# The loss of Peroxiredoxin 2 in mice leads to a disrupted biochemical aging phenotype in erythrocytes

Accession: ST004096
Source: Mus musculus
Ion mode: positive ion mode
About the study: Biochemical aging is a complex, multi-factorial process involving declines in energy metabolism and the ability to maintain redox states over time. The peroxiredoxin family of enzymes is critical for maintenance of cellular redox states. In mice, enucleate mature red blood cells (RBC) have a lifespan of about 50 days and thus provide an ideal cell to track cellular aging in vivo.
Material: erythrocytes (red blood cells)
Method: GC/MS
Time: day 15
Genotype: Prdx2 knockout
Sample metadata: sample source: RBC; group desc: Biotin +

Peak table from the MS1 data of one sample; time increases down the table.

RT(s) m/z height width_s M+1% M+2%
319 70.1 1.5e5 1 - -
319 89.1 1.4e5 2 - -
319 51.1 1.3e5 1 - -
319 57.1 1.3e5 1 - -
319 104.1 1.3e5 1 - -
319 79.1 1.2e5 1 - -
319 64.3 1.1e5 1 - -
319 206.2 6.7e4 2 - -
319 118.9 6.2e4 2 - -
319 52.1 5.9e4 2 - -
319 90.3 2.0e5 2 - -
319 190.8 1.2e5 1 - -
319 114.9 9.0e4 1 - -
319 55.1 7.0e4 2 - -
319 145.1 6.1e4 1 - -
320 100.1 7.8e4 4 - -
320 131.1 7.5e4 4 - -
320 133.4 7.1e4 1 - -
321 71.6 7.3e4 2 - -
321 205.9 8.6e4 2 - -
322 146.1 1.4e5 1 - -
322 283.3 5.7e4 1 - -
322 188.1 2.5e5 2 - -
322 202.2 1.2e5 1 - -
322 56.2 8.0e4 1 - -
322 189.2 7.3e4 2 - -
322 170.1 6.9e4 2 - -
323 96.2 8.3e4 1 - -
323 211.2 8.5e4 1 - -
323 163.0 7.2e4 1 - -
324 188.4 8.6e4 1 - -
325 247.2 1.9e5 1 - -
325 100.1 1.4e5 2 - -
325 226.0 1.2e5 2 - -
325 246.0 1.2e5 1 - -
325 172.0 7.2e4 1 - -
325 168.0 6.3e4 1 - -
325 203.9 6.2e4 2 - -
325 276.2 2.3e5 1 25 -
325 205.2 2.0e5 1 - -
325 133.1 1.9e5 1 - -
325 131.1 1.8e5 1 - -
325 337.2 1.7e5 1 - -
325 168.2 1.7e5 1 15 -
325 59.1 1.6e5 1 - -
325 130.1 1.6e5 1 - -
325 219.8 1.5e5 1 - -
325 232.1 1.5e5 1 - -
325 209.1 1.5e5 1 - -
325 191.1 1.4e5 2 - -
325 173.1 1.4e5 1 - -
325 193.1 1.2e5 1 - -
325 246.3 1.1e5 1 - -
325 252.1 1.1e5 2 30 -
325 150.3 1.1e5 2 - -
325 174.1 1.0e5 1 - -
325 145.0 9.2e4 1 - -
325 155.0 9.0e4 1 - -
325 132.2 8.5e4 1 - -
325 338.1 8.4e4 1 - -
325 260.5 7.8e4 1 - -
325 103.1 6.9e4 1 - -
325 115.2 6.8e4 2 - -
325 117.1 6.5e4 2 - -
325 263.2 6.5e4 1 - -
325 78.1 6.2e4 2 - -
325 101.2 6.0e4 2 - -
325 120.2 5.7e4 2 - -
325 208.1 1.9e5 1 - -
325 188.9 8.9e4 1 - -
325 219.2 7.2e4 1 - -
325 189.2 1.3e5 2 - -
325 129.5 1.0e5 1 - -
325 116.1 8.8e4 1 - -
325 159.2 6.3e4 1 - -
326 76.2 1.5e5 2 - -
326 170.2 7.1e4 3 - -
326 96.1 9.2e4 5 - -
326 68.3 7.5e4 2 - -
326 112.2 7.3e4 3 - -
326 188.4 6.0e4 2 - -
326 111.5 5.8e4 2 - -
327 125.2 1.5e5 3 - -
327 83.6 1.4e5 2 - -
327 55.1 1.1e5 3 - -
327 187.4 6.2e4 3 - -
327 85.2 6.2e4 2 - -
327 206.4 1.6e5 1 - -
327 112.0 1.4e5 2 - -
327 98.2 1.4e5 3 - -
327 58.1 9.7e4 6 - -
327 186.1 6.8e4 1 - -
327 124.3 5.6e4 2 - -
327 86.1 1.4e5 2 - -
327 57.1 8.2e4 2 - -
328 125.7 2.3e5 1 - -
329 190.3 8.1e4 1 - -
329 211.1 9.4e4 1 19 -
330 120.1 7.1e4 2 - -
331 144.3 8.4e4 1 - -
